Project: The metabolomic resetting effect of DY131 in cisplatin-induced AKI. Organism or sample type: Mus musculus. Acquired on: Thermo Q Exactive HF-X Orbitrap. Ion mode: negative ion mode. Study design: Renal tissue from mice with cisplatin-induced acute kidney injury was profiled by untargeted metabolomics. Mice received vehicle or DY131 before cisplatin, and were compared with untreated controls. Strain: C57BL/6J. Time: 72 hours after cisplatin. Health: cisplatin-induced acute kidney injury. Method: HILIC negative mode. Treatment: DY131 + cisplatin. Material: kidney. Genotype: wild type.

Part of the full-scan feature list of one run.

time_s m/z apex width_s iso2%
443 279.566 7.4e4 4 -
443 85.003 7.2e4 21 -
443 315.060 6.4e4 4 -
443 338.000 4.4e4 6 -
443 234.975 1.3e4 8 -
443 181.985 1.3e4 9 -
444 580.046 5.2e4 4 -
444 260.957 3.8e4 5 -
444 259.057 1.9e4 6 -
445 135.029 7.4e4 22 -
445 122.975 3.2e4 26 -
445 309.856 2.4e4 8 -
446 403.556 1.1e5 5 -
446 180.063 7.7e4 8 -
446 82.953 5.0e4 22 -
446 458.048 2.7e4 7 -
446 282.252 2.0e4 27 -
446 196.993 1.4e4 5 -
446 287.953 1.2e4 6 -
446 80.964 9.1e3 7 -
447 560.080 2.7e5 3 -
447 194.905 9.2e4 19 -
447 335.005 2.0e4 5 -
447 238.870 1.1e4 5 -
448 516.052 1.3e5 8 -
448 356.109 1.1e5 4 -
448 283.104 8.4e4 5 -
448 288.949 4.5e4 14 -
448 497.023 3.5e4 4 -
448 145.049 3.0e4 8 -
448 260.088 2.8e4 8 -
448 284.267 1.9e4 4 -
448 353.015 1.8e4 7 -
449 498.042 7.3e4 8 -
449 188.019 6.7e4 4 -
449 528.052 6.0e4 8 -
449 546.063 5.4e4 11 -
449 191.019 5.1e4 27 -
449 343.090 4.6e4 4 -
449 311.855 1.5e4 8 -
449 237.870 1.2e4 5 -
450 557.079 1.1e5 4 -
450 253.086 9.4e4 4 -
450 319.009 7.5e4 4 -
450 483.042 5.4e4 5 -
450 428.059 5.0e4 4 -
450 424.032 4.4e4 4 -
450 312.855 3.7e4 8 -
450 196.001 2.7e4 10 -
450 306.856 2.1e4 10 -
450 162.892 2.0e4 6 -
450 269.212 1.9e4 11 -
450 108.044 1.4e4 10 -
450 501.053 1.5e5 4 -
450 405.073 7.4e4 4 -
450 156.000 3.1e4 29 -
450 308.855 1.7e4 7 -
451 184.001 1.3e5 6 -
451 518.068 1.0e5 5 -
451 422.025 8.4e4 5 -
451 174.003 4.3e4 3 -
452 261.001 1.6e5 15 -
452 92.024 2.1e4 31 -
453 444.022 1.8e5 7 -
453 195.926 1.3e5 4 -
453 79.956 1.0e5 6 -
453 328.940 1.0e5 5 -
453 287.017 1.0e5 7 -
453 248.983 9.2e4 16 -
453 118.040 3.3e4 16 -
453 127.896 3.0e4 38 -
454 266.957 2.0e5 6 -
454 168.990 1.7e5 7 -
454 176.916 1.5e5 4 -
454 496.072 1.2e5 6 -
454 90.026 6.5e4 81 -
454 187.097 5.2e4 8 -
454 166.983 4.0e4 45 -
454 144.065 3.6e4 178 -
454 305.027 2.3e4 12 -
455 116.070 9.3e4 105 -
455 158.909 2.9e4 21 -
456 430.038 1.6e5 3 -
456 290.955 8.5e4 8 -
456 402.986 4.8e4 7 -
456 240.019 3.4e4 13 -
457 662.102 2.4e5 4 -
457 359.051 1.1e5 4 -
457 296.914 5.3e4 6 -
457 308.978 5.0e4 8 -
457 145.049 4.1e4 21 -
457 419.541 3.5e4 16 -
457 334.939 2.8e4 8 -
457 365.002 2.7e4 8 -
457 160.910 2.2e4 16 -
458 278.967 2.6e5 6 -
458 254.958 1.5e5 5 -
458 338.934 9.4e4 7 -
458 238.905 8.2e4 7 -
458 370.960 7.9e4 8 -
458 329.004 7.7e4 6 -
458 250.144 3.0e4 28 -
458 246.985 2.8e4 8 -
459 333.058 2.2e5 4 -
459 85.028 1.5e5 8 -
459 218.946 3.7e4 8 -
460 326.978 1.3e5 5 -
460 214.011 6.3e4 5 -
460 401.024 5.3e4 5 -
460 260.088 4.8e4 5 -
460 280.236 2.6e4 23 -
460 622.068 2.4e4 5 -
461 211.000 6.5e4 5 -
461 367.027 4.5e4 9 -
461 553.047 3.0e4 4 -
462 495.042 1.1e5 5 -
462 463.017 7.9e4 5 -
462 383.012 5.9e4 4 -
462 153.029 2.2e4 8 -
462 218.006 2.0e4 8 -
463 317.109 1.0e5 5 -
463 191.019 4.9e4 18 -
463 196.001 4.5e4 9 -
463 257.006 2.9e4 15 -
463 266.087 2.8e4 5 -
463 250.012 2.5e4 5 -
463 413.023 1.8e4 5 -
464 446.071 2.3e5 4 -
464 487.099 2.2e5 4 -
464 547.119 1.6e5 3 -
464 226.995 7.5e4 16 -
464 464.079 6.4e4 5 -
464 243.038 5.6e4 7 -
464 135.029 4.7e4 16 -
464 280.060 4.0e4 5 -
464 100.003 2.9e4 15 -
464 360.083 2.9e4 9 -
464 472.062 2.7e4 6 -
464 253.217 1.9e4 12 -
464 484.026 1.4e5 4 -
464 621.083 8.5e4 5 -
464 210.028 7.4e4 4 -
464 520.118 6.4e4 4 -
464 380.015 2.6e4 7 -
464 311.855 2.0e4 14 -
465 298.070 2.1e5 5 -
465 176.034 4.9e4 50 -
465 603.073 4.7e4 5 -
465 158.909 2.3e4 7 -
465 440.036 2.0e4 7 -
465 470.046 1.7e4 5 -
465 308.854 1.7e4 11 -
466 244.022 1.2e5 9 -
466 398.015 1.0e5 8 -
466 380.998 5.0e4 5 -
466 587.029 3.6e4 6 -
466 399.009 2.5e4 5 -
466 181.985 2.2e4 8 -
467 695.085 1.1e5 4 -
467 455.046 7.8e4 6 -
467 369.022 7.4e4 7 -
467 129.055 7.1e4 4 -
467 519.054 5.1e4 5 -
467 209.012 4.7e4 4 -
467 150.055 2.6e4 52 -
467 376.979 1.8e4 7 -
468 184.985 6.6e4 6 -
468 166.974 5.8e4 7 -
468 225.027 3.5e4 5 -
468 415.989 3.5e4 4 -
468 439.017 1.7e4 17 -
468 162.892 1.5e4 9 -
469 268.013 2.6e5 5 -
469 378.994 1.1e5 4 -
469 332.110 8.2e4 4 -
469 154.061 7.4e4 37 -
469 310.854 3.6e4 14 -
469 125.034 3.2e4 69 -
469 159.065 3.1e4 17 -
469 384.995 1.9e4 5 -
469 192.066 1.8e4 7 -
469 466.988 1.5e4 5 -
470 338.038 1.8e5 5 -
470 199.001 1.1e5 8 -
470 288.949 7.5e4 7 -
470 312.855 4.4e4 16 -
470 497.023 4.4e4 3 -
470 309.855 3.4e4 15 -
470 158.081 2.9e4 51 -
470 320.029 2.7e4 7 -
470 426.161 2.6e4 4 -
470 306.856 2.4e4 12 -
470 330.996 1.9e4 12 -
470 93.008 1.6e4 16 -
471 289.067 1.8e5 4 -
471 311.001 1.7e5 4 -
471 231.027 7.1e4 4 -
471 344.028 7.0e4 4 -
471 275.125 6.2e4 5 -
472 384.033 6.8e4 4 -
473 168.990 1.3e5 6 -
474 266.958 1.2e5 8 -
474 184.001 2.8e4 8 -
474 164.034 1.8e4 12 -
475 661.074 1.1e5 4 -
475 406.050 6.0e4 4 -
476 445.016 4.7e4 11 -
476 158.924 3.2e4 8 -
476 512.821 2.5e4 5 -
477 292.922 8.3e4 7 -
477 414.846 6.1e4 7 -
477 96.706 2.7e4 6 -
477 86.024 2.2e4 19 -
478 174.946 2.1e5 18 -
478 196.894 2.0e5 9 -
478 259.022 1.5e5 10 -
478 303.130 1.0e5 4 -
478 297.039 7.8e4 3 -
478 314.905 3.5e4 8 -
478 412.882 2.1e4 8 -
479 294.962 1.3e5 5 -
479 234.941 9.8e4 5 -
479 122.975 2.9e4 9 -
479 209.029 2.5e4 44 -
480 223.986 1.3e5 4 -
480 254.913 8.6e4 9 -
480 580.057 7.0e4 8 -
480 334.879 5.8e4 9 -
480 338.988 3.0e4 5 -
480 562.047 2.7e4 10 -
480 320.988 4.8e4 5 -
481 438.019 2.6e5 4 -
481 360.035 1.5e5 7 -
481 132.029 1.3e5 5 -
481 204.014 9.7e4 4 -
481 205.034 5.1e4 5 -
482 184.984 2.3e5 5 -
482 153.006 1.1e5 5 -
483 325.081 1.2e5 5 -
483 322.957 1.2e5 4 -
483 256.236 4.4e4 38 -
483 217.988 4.4e4 9 -
483 324.973 3.3e4 12 -
483 118.040 2.8e4 56 -
484 281.031 1.1e5 5 -
484 370.924 9.8e4 6 -
484 326.988 5.8e4 10 -
484 259.970 4.6e4 11 -
484 340.967 3.9e4 6 -
484 219.977 3.4e4 15 -
484 80.962 3.0e4 8 -
485 244.969 1.1e5 6 -
485 292.947 1.0e5 8 -
485 224.980 8.6e4 4 -
485 352.913 5.4e4 5 -
485 442.017 3.0e4 10 -
485 173.081 2.7e4 18 -
486 232.952 2.0e5 14 -
486 337.055 9.0e4 5 -
486 222.014 4.0e4 6 -
486 357.947 2.7e4 7 -
487 211.001 2.4e5 7 -
487 303.130 1.9e5 5 -
487 233.957 1.3e5 7 -
487 288.120 1.2e5 4 -
487 214.941 7.6e4 13 -
487 318.094 3.5e4 4 -
487 271.022 3.1e4 5 -
487 293.175 1.9e4 13 -
488 261.072 4.3e4 4 -
488 644.145 4.0e4 5 -
489 290.099 1.3e5 4 -
489 85.003 5.6e4 66 -
489 467.150 2.0e4 8 -
490 289.140 1.2e5 5 -
490 263.968 3.5e4 5 -
490 164.034 2.1e4 149 -
491 462.065 1.7e5 4 -
491 158.992 1.3e5 5 -
491 577.009 9.4e4 4 -
491 306.962 7.6e4 5 -
491 312.918 6.6e4 7 -
491 145.049 3.6e4 50 -
491 168.990 1.7e4 7 -
492 350.951 1.5e5 5 -
492 292.994 6.4e4 4 -
493 441.032 1.0e5 6 -
493 439.017 3.5e4 12 -
493 423.022 3.4e4 8 -
493 314.905 2.6e4 7 -
493 334.879 2.5e4 6 -
494 218.946 1.2e5 7 -
494 368.059 1.1e5 8 -
494 236.956 4.6e4 9 -
494 274.140 2.3e4 8 -
494 380.015 4.8e4 6 -
494 258.001 3.4e4 4 -
494 108.044 1.4e4 23 -
495 398.052 7.0e4 5 -
495 203.103 1.6e4 4 -
495 241.217 1.3e4 6 -
496 400.028 8.9e4 5 -
496 396.994 5.3e4 4 -
496 475.060 4.4e4 4 -
496 102.018 3.2e4 17 -
496 198.982 1.9e4 6 -
496 398.553 1.5e4 5 -
497 280.035 1.2e5 8 -
497 122.984 6.9e4 7 -
498 361.019 5.8e4 5 -
499 336.061 5.0e4 4 -
499 135.044 4.7e4 132 -
499 317.182 3.3e4 7 -
499 379.029 2.8e4 4 -
499 415.989 2.2e4 9 -
499 177.039 2.1e4 17 -
499 261.001 1.6e4 30 -
500 259.022 1.4e5 7 -
500 189.003 3.8e4 5 -
501 394.977 1.2e5 4 -
501 402.995 5.0e4 5 -
501 323.029 2.4e4 7 -
502 184.984 8.7e4 8 -
502 217.943 8.0e4 4 -
502 460.049 3.9e4 4 -
502 93.008 1.5e4 14 -
503 376.030 2.2e5 5 -
503 158.910 2.3e4 8 -
503 322.045 1.3e4 8 -
504 383.997 2.7e5 4 -
504 314.028 3.0e4 4 -
504 393.057 2.4e4 4 -
504 233.154 1.7e4 14 -
504 160.910 1.7e4 17 -
505 370.967 7.7e4 4 -
505 102.055 2.6e4 11 -
505 86.023 1.9e4 15 -
506 264.952 5.2e4 4 -
507 576.027 5.9e4 5 -
507 398.013 5.0e4 3 -
507 352.968 4.1e4 4 -
507 505.988 3.0e4 3 -
507 153.029 1.8e4 21 -
507 322.957 1.7e4 5 -
508 259.022 1.4e5 4 -
508 547.999 5.8e4 5 -
508 594.038 5.4e4 4 -
508 226.995 3.3e4 8 -
508 158.924 2.1e4 13 -
509 312.918 5.8e4 9 -
509 408.957 5.1e4 4 -
509 74.024 2.4e4 59 -
509 235.181 1.1e4 9 -
509 354.901 8.8e3 7 -
510 268.972 3.2e4 10 -
510 245.086 2.6e4 6 -
510 280.236 2.0e4 23 -
511 353.002 1.7e5 4 -
511 258.985 1.6e5 4 -
511 377.014 1.5e5 4 -
511 274.140 2.7e4 4 -
511 173.081 2.5e4 13 -
511 127.896 2.1e4 37 -
511 244.970 1.5e4 12 -
511 242.990 1.3e4 10 -
512 207.050 1.6e4 22 -
512 323.028 1.4e4 8 -
512 294.962 1.1e4 5 -
513 462.066 5.4e4 5 -
513 225.149 1.4e4 9 -
514 186.112 1.1e4 5 -
515 156.990 9.4e4 114 -
515 177.039 1.8e4 5 -
515 410.083 1.6e4 6 -
516 414.008 8.5e4 3 -
516 392.072 7.3e4 5 -
516 563.994 5.2e4 4 -
516 426.022 3.5e4 12 -
516 432.018 3.3e4 4 -
516 455.995 3.1e4 5 -
517 325.992 2.5e4 9 -
517 238.905 1.3e4 10 -
518 240.975 4.2e4 7 -
519 212.980 1.5e4 11 -
519 86.023 1.3e4 10 -
520 311.855 2.1e4 16 -
521 250.144 1.9e4 33 -
521 330.000 1.6e4 33 -
522 334.880 3.4e4 20 -
522 80.916 1.3e4 9 -
524 196.894 2.0e5 26 -
524 186.964 9.6e4 49 -
524 429.019 3.7e4 8 -
524 104.042 1.7e4 14 -
525 254.913 1.4e5 32 -
525 287.953 8.2e4 48 -
525 314.880 4.4e4 39 -
525 352.849 1.9e4 46 -
525 108.044 1.2e4 24 -
525 374.846 1.2e4 12 -
